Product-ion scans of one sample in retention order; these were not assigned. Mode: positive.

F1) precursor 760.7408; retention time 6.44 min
184.0728 100
185.0756 38
186.0774 19
758.1383 8
124.9994 4
758.5661 3

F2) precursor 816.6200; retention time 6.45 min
758.5652 100
760.5719 77
184.0728 65
816.6119 25
185.0756 14
186.0772 6
808.5769 3

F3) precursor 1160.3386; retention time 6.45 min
758.5652 100
760.5711 20
816.6144 19
184.0723 12
780.5467 9
804.5463 5
782.5641 4
781.5584 3
808.5759 2

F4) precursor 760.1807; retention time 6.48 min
184.0720 100
185.0750 36
186.0766 10
758.1326 5
124.9992 5
740.5191 3
599.4979 3
757.1317 2
86.0970 2

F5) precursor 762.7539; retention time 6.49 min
184.0721 100
760.5688 95
185.0750 37
759.5657 29
186.0765 28
187.0794 6
124.9986 3
760.1379 3

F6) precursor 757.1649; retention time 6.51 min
184.0714 100
185.0748 8
124.9982 2

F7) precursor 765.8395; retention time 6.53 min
580.5330 100
757.5497 59
625.5135 55
758.5616 50
184.0714 23
756.5463 11
579.5298 11
624.5020 10
339.2866 4
581.5338 3

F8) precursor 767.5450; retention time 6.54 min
758.5640 100
759.5671 89
767.5552 72
626.5177 42
184.0721 33
580.5339 10
625.5133 8
760.5692 8
765.5427 8
185.0749 3

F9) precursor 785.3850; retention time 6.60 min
184.0722 100
185.0748 24
783.0671 13
124.9994 5
184.9596 4

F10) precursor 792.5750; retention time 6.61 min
792.5841 100
184.0726 74
785.5836 68
784.5776 34
758.5627 8
759.5661 8
185.0753 8
783.5676 5
651.5295 4
782.5653 4
124.9990 2

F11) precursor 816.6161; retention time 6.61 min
792.5847 100
758.5653 71
184.0722 44
784.5797 34
785.5822 24
808.5797 11
809.5832 8
759.5686 8
651.5269 5
783.5703 5
782.5632 4

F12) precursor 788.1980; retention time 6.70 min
772.5798 100
184.0721 35
185.0746 8
186.0759 6
729.4769 4

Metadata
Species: Homo sapiens
This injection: material: plasma
Project: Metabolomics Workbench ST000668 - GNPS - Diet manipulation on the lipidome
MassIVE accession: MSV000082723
